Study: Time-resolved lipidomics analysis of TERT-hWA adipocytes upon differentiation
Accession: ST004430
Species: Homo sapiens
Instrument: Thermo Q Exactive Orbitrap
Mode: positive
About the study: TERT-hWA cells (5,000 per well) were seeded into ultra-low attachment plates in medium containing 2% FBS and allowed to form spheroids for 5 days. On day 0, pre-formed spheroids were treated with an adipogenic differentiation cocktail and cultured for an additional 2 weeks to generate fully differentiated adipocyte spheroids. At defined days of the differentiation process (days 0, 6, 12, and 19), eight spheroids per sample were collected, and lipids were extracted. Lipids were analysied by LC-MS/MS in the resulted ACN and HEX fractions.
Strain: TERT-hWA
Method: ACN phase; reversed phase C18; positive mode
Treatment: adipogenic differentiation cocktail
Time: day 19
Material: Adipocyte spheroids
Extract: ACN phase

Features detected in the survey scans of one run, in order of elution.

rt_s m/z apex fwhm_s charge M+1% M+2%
714 408.9186 3.7e4 19 - - -
714 777.8128 3.4e4 19 - - -
716 610.6256 1.7e5 16 1 55 -
716 596.6100 1.0e5 13 - - -
716 537.5031 6.7e4 11 - - -
716 494.8305 6.5e4 375 - - -
716 562.8185 5.7e4 163 - - -
716 640.8350 5.4e4 219 - - -
716 309.2838 3.8e4 27 - - -
716 698.7930 3.5e4 27 - - -
719 532.5313 7.2e4 19 - - -
719 708.8206 5.2e4 214 - - -
719 800.6175 4.6e4 46 - - -
719 315.1786 3.9e4 24 - - -
722 712.2353 1.5e5 13 1 67 -
722 772.5238 8.3e4 16 - - -
722 342.3007 4.5e4 102 - - -
722 431.2383 4.4e4 67 - - -
722 343.1734 4.1e4 81 - - -
722 407.2831 4.0e4 70 - - -
722 283.1907 3.8e4 43 - - -
722 344.0352 3.8e4 13 - - -
722 375.0669 3.7e4 45 - - -
724 750.5386 1.3e5 13 - - -
724 268.1547 6.2e4 559 - - -
724 776.8066 3.8e4 24 - - -
724 276.1810 3.7e4 83 - - -
724 327.3821 3.6e4 40 - - -
727 631.4712 1.0e5 13 - - -
730 455.3144 4.1e4 38 - - -
732 752.5603 1.3e5 24 - - -
732 814.4966 9.8e4 16 - - -
732 612.5581 9.2e4 11 - - -
732 549.4886 7.8e4 11 - - -
732 770.5702 7.1e4 13 - - -
732 474.4894 6.7e4 19 - - -
732 377.3271 4.5e4 81 - - -
732 294.2644 3.5e4 54 - - -
735 563.4662 1.6e5 16 - - -
735 724.4910 1.0e5 11 - - -
735 766.5752 6.7e4 38 - - -
735 316.2123 5.9e4 537 - - -
735 882.4835 5.8e4 11 - - -
735 360.3115 3.9e4 62 - - -
738 772.6220 1.3e5 41 1 51 -
740 641.5131 1.2e5 16 1 44 -
740 636.5580 1.0e5 13 - - -
740 838.6335 5.1e4 27 - - -
743 330.2643 3.4e4 32 - - -
746 582.8639 3.4e4 22 - - -
751 768.5890 4.4e4 22 - - -
751 273.1392 4.0e4 14 - - -
751 406.3299 4.0e4 21 - - -
751 776.8074 3.7e4 33 - - -
754 770.5702 9.9e4 16 - - -
754 572.8480 6.9e4 381 - - -
754 513.3720 5.4e4 94 - - -
754 375.0671 3.9e4 19 - - -
754 283.1903 3.4e4 17 - - -
757 400.8284 3.8e4 46 - - -
757 406.2444 3.6e4 36 - - -
757 348.2387 3.2e4 24 - - -
759 673.4816 1.6e5 14 - - -
759 680.5837 1.5e5 14 - - -
759 366.2646 3.7e4 33 - - -
762 814.6329 1.3e5 65 1 49 -
762 551.5522 4.8e4 11 - - -
765 328.3214 4.8e4 273 - - -
768 720.5911 8.5e4 41 - - -
768 284.9938 3.5e4 36 - - -
770 647.4659 1.5e5 22 1 44 -
770 654.5676 1.3e5 24 1 46 -
770 698.7930 4.4e4 49 - - -
770 258.1705 4.2e4 129 - - -
770 335.1749 4.1e4 57 - - -
770 277.1423 3.9e4 43 - - -
773 265.1802 4.5e4 102 - - -
776 768.5533 8.4e4 16 - - -
776 791.6273 7.4e4 35 - - -
776 281.1366 4.5e4 51 - - -
776 326.2544 3.9e4 24 - - -
776 604.7906 3.5e4 54 - - -
778 488.5045 6.7e4 24 - - -
778 717.5642 4.8e4 11 - - -
778 342.3007 3.5e4 40 - - -
781 367.1736 4.6e4 46 - - -
781 322.2955 3.7e4 19 - - -
781 348.2024 3.6e4 30 - - -
784 389.3466 4.7e4 99 - - -
784 300.1811 4.7e4 273 - - -
784 258.2069 4.6e4 89 - - -
784 480.1588 3.4e4 24 - - -
786 785.6544 1.9e5 59 1 50 -
786 548.4607 1.0e5 13 - - -
786 548.4705 7.9e4 13 - - -
786 326.2690 4.2e4 179 - - -
786 297.1687 3.7e4 54 - - -
786 332.0060 3.6e4 62 - - -
789 419.3523 1.4e5 13 - - -
789 759.6388 1.2e5 37 1 55 -
